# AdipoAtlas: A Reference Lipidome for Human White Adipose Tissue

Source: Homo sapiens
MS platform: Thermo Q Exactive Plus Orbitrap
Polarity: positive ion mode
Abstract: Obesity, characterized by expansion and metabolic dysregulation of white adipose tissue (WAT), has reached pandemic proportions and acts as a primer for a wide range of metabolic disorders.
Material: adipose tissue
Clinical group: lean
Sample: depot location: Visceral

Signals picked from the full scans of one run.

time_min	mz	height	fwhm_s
0.45	225.043	1.9e6	5
0.45	109.029	1.3e6	6
0.45	119.086	1.2e6	7
0.45	126.023	1.1e6	4
0.45	208.043	7.6e5	5
0.49	215.089	1.4e6	10
0.49	217.089	1.3e6	3
0.49	170.027	1.0e6	8
0.49	143.107	6.9e5	21
0.50	115.964	5.5e6	2
0.50	289.889	3.4e6	2
0.50	181.988	3.4e6	3
0.50	252.973	3.2e6	2
0.50	117.960	2.5e6	2
0.50	163.965	2.4e6	2
0.50	287.889	2.3e6	2
0.50	188.979	2.3e6	2
0.50	330.916	2.2e6	2
0.50	167.013	2.0e6	11
0.50	250.973	1.8e6	2
0.50	185.983	1.7e6	2
0.50	307.900	1.6e6	2
0.50	158.972	1.4e6	2
0.50	125.972	1.3e6	2
0.50	291.885	1.3e6	2
0.50	254.968	1.3e6	2
0.50	155.974	1.2e6	2
0.50	243.884	1.2e6	2
0.50	116.107	1.2e6	2
0.50	271.916	1.2e6	2
0.50	138.980	1.0e6	2
0.50	143.997	1.0e6	3
0.50	142.959	9.5e5	2
0.50	309.900	9.2e5	2
0.50	304.921	8.5e5	2
0.50	187.981	8.1e5	2
0.50	334.912	8.0e5	2
0.50	156.991	7.0e5	2
0.50	130.123	6.8e5	2
0.50	306.917	6.4e5	2
0.50	311.896	6.0e5	2
0.50	143.981	5.9e5	2
0.50	155.995	5.7e5	2
0.50	201.008	4.3e6	2
0.50	155.003	2.8e6	2
0.50	139.963	2.4e6	2
0.50	154.967	2.4e6	2
0.50	331.952	2.1e6	2
0.50	197.014	2.1e6	2
0.50	182.962	2.0e6	3
0.50	200.972	1.8e6	3
0.50	195.994	1.7e6	3
0.50	142.962	1.2e6	3
0.50	178.991	1.2e6	5
0.50	244.998	1.2e6	2
0.50	196.006	1.1e6	2
0.50	224.989	9.7e5	2
0.50	242.035	8.6e5	2
0.50	228.196	7.8e5	2
0.50	202.996	6.9e5	2
0.50	243.019	6.9e5	3
0.50	137.964	6.8e5	2
0.53	118.065	1.8e6	223
0.56	210.058	2.1e6	7
0.56	136.022	1.5e6	6
0.56	149.023	7.5e5	17
0.57	171.149	1.4e6	8
0.57	196.170	6.3e5	27
0.60	113.964	1.4e6	2
0.61	177.055	6.9e5	29
0.62	158.027	4.3e6	7
0.62	135.102	9.3e5	17
0.62	138.995	8.1e5	6
0.62	163.133	6.0e5	24
0.63	149.117	7.7e5	21
0.64	210.058	1.7e6	19
0.69	101.080	1.6e6	3
0.69	139.963	1.3e6	13
0.69	113.964	1.9e6	8
0.70	287.889	2.2e6	14
0.70	171.149	1.2e6	3
0.71	202.016	1.4e6	13
0.71	305.899	1.1e6	13
0.73	140.962	6.1e5	9
0.74	171.149	1.1e6	2
0.75	328.915	2.1e6	15
0.75	180.990	1.9e6	19
0.75	101.079	1.6e6	7
0.75	154.990	9.8e5	19
0.75	110.020	9.3e5	16
0.75	183.986	7.0e5	19
0.76	224.012	6.3e5	17
0.76	105.954	8.9e5	8
0.77	167.013	9.6e5	8
0.82	149.023	7.0e5	16
0.84	167.013	1.0e6	6
0.86	121.966	9.2e5	3
0.92	209.946	7.6e5	4
0.94	454.618	1.9e6	7
0.95	542.337	2.2e6	7
